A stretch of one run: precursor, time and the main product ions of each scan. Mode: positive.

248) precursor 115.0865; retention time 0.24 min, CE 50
44.049;2  70.065;100
97.076;5  105.932;2
115.087;8

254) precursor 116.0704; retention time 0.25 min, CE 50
70.065;100  116.070;23

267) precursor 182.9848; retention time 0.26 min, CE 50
70.065;100  72.081;96
96.978;46  97.968;46

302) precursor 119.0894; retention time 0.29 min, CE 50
46.139;19  63.103;20
63.163;19  73.084;100
76.930;21  91.755;22
117.097;21

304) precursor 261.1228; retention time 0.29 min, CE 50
70.065;100  84.081;40
107.049;86  119.049;33
120.081;64  133.147;33
136.076;81  153.882;35
261.126;60

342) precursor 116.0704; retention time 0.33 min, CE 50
70.065;100  116.070;23

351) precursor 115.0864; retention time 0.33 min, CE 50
70.065;100  70.893;2
93.869;2  97.075;3
115.087;10

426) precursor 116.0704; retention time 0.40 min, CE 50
70.065;100  116.071;24

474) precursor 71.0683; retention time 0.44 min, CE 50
49.338;5  60.053;6
62.978;5  63.824;5
71.068;100

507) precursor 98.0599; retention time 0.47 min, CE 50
70.065;100  98.060;34

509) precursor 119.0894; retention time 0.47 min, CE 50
64.106;31  72.081;39
73.084;100  74.060;33
86.654;29

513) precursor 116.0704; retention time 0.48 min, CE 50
70.065;100  116.070;24

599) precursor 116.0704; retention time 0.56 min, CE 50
70.065;100  116.071;23

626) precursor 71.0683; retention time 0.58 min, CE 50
55.396;5  71.068;100

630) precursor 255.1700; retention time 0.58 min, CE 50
70.065;82  74.020;41
86.097;100  118.978;33
178.115;36  210.132;45
255.168;71

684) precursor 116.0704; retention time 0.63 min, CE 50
70.065;100  116.071;23

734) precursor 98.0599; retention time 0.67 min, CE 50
70.065;100  98.060;44

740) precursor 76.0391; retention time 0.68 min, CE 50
76.039;100

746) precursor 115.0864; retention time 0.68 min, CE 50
64.034;2  70.065;100
97.076;3  115.087;9

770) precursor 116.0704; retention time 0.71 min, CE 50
70.065;100  116.070;22

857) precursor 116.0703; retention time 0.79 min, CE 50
70.065;100  116.070;23

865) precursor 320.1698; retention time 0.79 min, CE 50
51.946;40  55.082;44
57.070;50  91.054;49
95.086;100  123.080;47
141.078;40  195.209;42
197.080;66  243.122;59
247.146;41

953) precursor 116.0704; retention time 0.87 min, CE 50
70.065;100  116.070;22

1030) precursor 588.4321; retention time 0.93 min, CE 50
69.026;10  70.065;75
86.096;100  584.391;10

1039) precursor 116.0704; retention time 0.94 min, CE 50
70.065;100  116.070;22

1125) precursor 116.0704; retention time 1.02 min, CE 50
70.065;100  116.070;20

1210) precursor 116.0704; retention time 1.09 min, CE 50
70.065;100  116.070;22

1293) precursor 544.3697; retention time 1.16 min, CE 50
68.007;13  70.065;77
73.660;13  79.757;13
114.592;13  118.590;13
119.695;12  197.671;13
228.400;69  228.432;100
402.295;17

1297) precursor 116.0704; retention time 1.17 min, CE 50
70.065;100  116.070;22

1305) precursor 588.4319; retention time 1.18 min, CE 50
65.304;26  66.596;24
86.096;100  147.542;29
228.415;67  323.486;30

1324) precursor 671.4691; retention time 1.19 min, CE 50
72.081;57  86.096;100
169.133;80  183.149;52
197.128;74  211.144;27
328.225;28  575.437;34

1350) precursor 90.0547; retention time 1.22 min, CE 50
44.049;100  90.055;5

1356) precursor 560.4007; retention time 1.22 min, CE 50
70.065;52  72.081;100
94.056;33  129.825;39
212.831;35  379.447;36

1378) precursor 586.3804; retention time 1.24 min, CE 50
70.065;16  86.096;100
107.865;14  279.095;11

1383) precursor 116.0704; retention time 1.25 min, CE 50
70.065;100  116.070;23

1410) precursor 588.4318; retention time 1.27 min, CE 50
66.048;28  86.096;100
113.965;24  560.290;28

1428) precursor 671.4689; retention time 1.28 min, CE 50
72.080;47  86.096;100
87.007;32  95.999;34
169.133;79  183.150;59
197.127;70  225.156;37
229.217;34  328.222;42
590.892;33

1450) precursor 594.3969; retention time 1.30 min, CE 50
83.020;90  143.001;99
168.915;94  371.086;100

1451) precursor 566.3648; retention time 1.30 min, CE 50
69.270;15  97.482;17
102.501;17  228.377;27
228.425;100  228.447;28
282.279;17

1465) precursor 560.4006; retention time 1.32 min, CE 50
70.065;59  72.081;100
135.877;51  165.036;51
188.912;48  256.879;67
285.983;71

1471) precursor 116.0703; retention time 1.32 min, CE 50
70.065;100  116.070;23

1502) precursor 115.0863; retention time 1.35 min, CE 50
40.344;2  40.639;3
60.351;3  70.065;100
79.715;2  95.442;2
97.682;3  115.087;9

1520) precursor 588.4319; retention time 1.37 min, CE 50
83.029;50  86.097;100
115.941;55  193.240;51

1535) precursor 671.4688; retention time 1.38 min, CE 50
72.081;100  86.097;93
86.915;70  110.873;65
118.006;66  169.133;98
319.063;78  394.798;83

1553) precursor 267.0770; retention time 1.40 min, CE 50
81.045;81  93.856;43
110.071;74  203.080;70
267.079;100

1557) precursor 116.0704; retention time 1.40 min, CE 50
70.065;100  116.070;25

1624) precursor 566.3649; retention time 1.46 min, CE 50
64.839;16  117.131;15
124.436;15  200.654;15
228.418;100

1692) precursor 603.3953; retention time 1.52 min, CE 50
82.039;19  86.096;100
129.055;53  338.050;19

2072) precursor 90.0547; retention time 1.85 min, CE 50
44.049;100  90.055;5

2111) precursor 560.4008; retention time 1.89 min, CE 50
63.095;39  70.065;88
72.081;95  86.096;100
171.150;44

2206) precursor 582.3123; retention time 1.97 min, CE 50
70.065;100  86.096;16
100.465;13  103.222;12
166.054;12  228.405;65
228.453;26  228.498;15

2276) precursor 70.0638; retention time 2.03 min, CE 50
43.054;1  68.049;1
70.065;100

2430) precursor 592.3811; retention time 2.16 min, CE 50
86.096;100  196.131;55
363.712;69  542.327;64

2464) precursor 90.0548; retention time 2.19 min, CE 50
44.049;100  90.055;5

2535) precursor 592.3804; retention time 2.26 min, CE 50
70.065;100  86.097;74
353.040;63  372.816;63

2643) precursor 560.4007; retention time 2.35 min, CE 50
70.065;100  72.081;75
86.096;54  92.923;18

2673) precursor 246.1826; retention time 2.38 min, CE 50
86.096;100  87.099;64

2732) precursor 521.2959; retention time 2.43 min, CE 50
86.097;100  92.917;38
98.114;38  208.965;35

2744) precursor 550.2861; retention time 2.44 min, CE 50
62.045;7  70.065;9
86.096;100  245.185;10

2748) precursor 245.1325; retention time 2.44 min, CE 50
86.096;100  132.102;2
228.429;4

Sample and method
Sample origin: Escherichia coli
Mass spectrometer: Thermo Orbitrap Exploris 240
Strain: clinical isolate
Material: culture supernatant
Time: 0 h
Dose: 4x MIC
Title: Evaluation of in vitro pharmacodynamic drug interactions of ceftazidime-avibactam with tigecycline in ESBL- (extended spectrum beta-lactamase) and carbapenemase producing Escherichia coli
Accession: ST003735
